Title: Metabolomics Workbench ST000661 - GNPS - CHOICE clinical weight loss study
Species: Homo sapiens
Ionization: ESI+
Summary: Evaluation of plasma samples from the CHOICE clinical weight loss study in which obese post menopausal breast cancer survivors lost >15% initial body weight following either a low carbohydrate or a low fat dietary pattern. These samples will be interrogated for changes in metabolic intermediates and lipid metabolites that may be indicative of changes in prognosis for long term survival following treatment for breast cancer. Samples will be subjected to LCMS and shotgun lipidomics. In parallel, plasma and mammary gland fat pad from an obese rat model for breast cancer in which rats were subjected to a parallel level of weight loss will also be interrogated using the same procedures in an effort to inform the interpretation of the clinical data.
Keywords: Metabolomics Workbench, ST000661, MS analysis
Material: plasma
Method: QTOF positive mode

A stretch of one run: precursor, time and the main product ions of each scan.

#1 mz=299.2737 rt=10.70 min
strong (>30%): 130.943 238.997 299.273
medium (5-30%): 95.093 119.087 133.099 159.134 187.003 217.018 217.193 239.010
weak (<5%): 147.130

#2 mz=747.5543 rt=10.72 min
strong (>30%): 319.197 747.559
medium (5-30%): 369.352 379.217
weak (<5%): 135.114 147.117 149.131 203.183 243.212 287.271 287.278 337.206 671.579 745.171

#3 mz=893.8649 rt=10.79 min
strong (>30%): 577.516 579.531 605.547
medium (5-30%): 265.251 551.502 594.547 609.540 611.554 858.704
weak (<5%): 239.235 267.267 341.308 576.379 578.523 603.533 603.637 620.568 828.676 878.815

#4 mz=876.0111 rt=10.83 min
strong (>30%): 575.501 576.506 577.517 578.521 601.517 602.522
medium (5-30%): 604.540 815.653 857.704 858.759
weak (<5%): 263.238

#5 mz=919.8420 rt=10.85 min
strong (>30%): 919.839
medium (5-30%): 604.538 619.565 620.567
weak (<5%): 576.511 577.516 578.519 591.535 592.535 603.534 605.541 606.560 617.570 618.552 621.575 631.570 632.568 634.639 635.650 637.564 645.582 646.573 646.595 648.607 829.665 859.715 901.760 901.908

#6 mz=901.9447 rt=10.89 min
strong (>30%): 579.532
medium (5-30%): 253.253 327.288 577.686 580.551 580.572 580.915 581.127 601.514 602.521 603.532 604.539
weak (<5%): 577.710 580.764 884.774

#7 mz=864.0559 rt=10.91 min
strong (>30%): 563.537 564.542 589.553 590.556
medium (5-30%): 577.514 578.520 604.540 846.795
weak (<5%): 603.542

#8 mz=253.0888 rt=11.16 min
strong (>30%): 59.064 116.969 195.036
medium (5-30%): 134.979 253.090
weak (<5%): 114.953 152.989

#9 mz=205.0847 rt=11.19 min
strong (>30%): 163.970 169.963 187.990
medium (5-30%): 63.930 127.956 144.930 146.931 150.947 163.050 186.991
weak (<5%): 78.950

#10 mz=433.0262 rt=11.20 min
strong (>30%): 238.999 433.030
medium (5-30%): 217.017
weak (<5%): 237.085

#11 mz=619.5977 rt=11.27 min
strong (>30%): 619.601
weak (<5%): 57.039 57.072 71.087 195.039 217.015 369.345 559.561 617.391 617.417 617.644 617.710

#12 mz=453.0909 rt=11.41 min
strong (>30%): 217.017 259.065
medium (5-30%): 453.094

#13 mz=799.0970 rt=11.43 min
strong (>30%): 217.018 411.047
medium (5-30%): 587.060 605.074 799.102

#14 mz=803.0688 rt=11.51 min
strong (>30%): 393.036 609.045 803.073
medium (5-30%): 217.019

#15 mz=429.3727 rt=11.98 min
strong (>30%): 429.372
medium (5-30%): 165.091 195.036 235.066 371.053
weak (<5%): 116.969 137.096 149.096 157.000 163.112 175.111 177.091 187.112 191.106 193.020 193.056 205.123 217.020 219.136 233.153 235.093 235.149 237.082 310.995 329.005 341.014 401.346 411.360

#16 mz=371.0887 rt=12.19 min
strong (>30%): 116.969 195.036 329.007
medium (5-30%): 268.949 310.996 353.043
weak (<5%): 134.978 184.856 355.068

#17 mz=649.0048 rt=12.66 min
strong (>30%): 455.009 630.993
medium (5-30%): 238.999
weak (<5%): 352.871

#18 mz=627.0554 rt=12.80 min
strong (>30%): 239.000 393.036 433.028 609.047
medium (5-30%): 217.018 627.054
weak (<5%): 450.977

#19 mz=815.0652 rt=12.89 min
strong (>30%): 427.011 603.028 621.039 797.056 815.066
medium (5-30%): 324.907
weak (<5%): 445.019

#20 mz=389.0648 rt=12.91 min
strong (>30%): 116.969 195.036
medium (5-30%): 371.054 389.064
weak (<5%): 134.979

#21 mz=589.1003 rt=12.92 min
strong (>30%): 201.044 395.072
medium (5-30%): 116.969 589.104
weak (<5%): 195.033

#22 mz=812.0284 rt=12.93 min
strong (>30%): 618.006
medium (5-30%): 441.991 812.023
weak (<5%): 353.040 473.850 515.934 812.039

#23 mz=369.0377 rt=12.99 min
strong (>30%): 195.035 369.040
medium (5-30%): 116.967 193.021 326.994
weak (<5%): 351.020

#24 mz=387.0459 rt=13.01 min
strong (>30%): 195.036 369.040 387.050
medium (5-30%): 116.966 193.021
weak (<5%): 134.977

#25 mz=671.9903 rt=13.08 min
strong (>30%): 441.986 618.003 636.015 671.989
medium (5-30%): 477.962
weak (<5%): 195.039 339.884

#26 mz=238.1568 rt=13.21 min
strong (>30%): 116.969 117.973 196.040 238.155
medium (5-30%): 84.084 88.937 134.980 136.920 155.081 195.035 196.108 196.145 196.919
weak (<5%): 179.082

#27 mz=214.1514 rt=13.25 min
strong (>30%): 113.035 127.088 155.084 197.129 214.155
medium (5-30%): 85.042 131.082 172.110

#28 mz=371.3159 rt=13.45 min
strong (>30%): 116.969 195.036 329.007
medium (5-30%): 134.980 268.950 295.004 310.997 353.044
weak (<5%): 184.857

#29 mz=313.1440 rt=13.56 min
strong (>30%): 91.056 118.087 119.090 149.024 205.086 313.144

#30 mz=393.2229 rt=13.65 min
strong (>30%): 149.024
medium (5-30%): 195.036 232.986 293.008 352.044
weak (<5%): 116.966
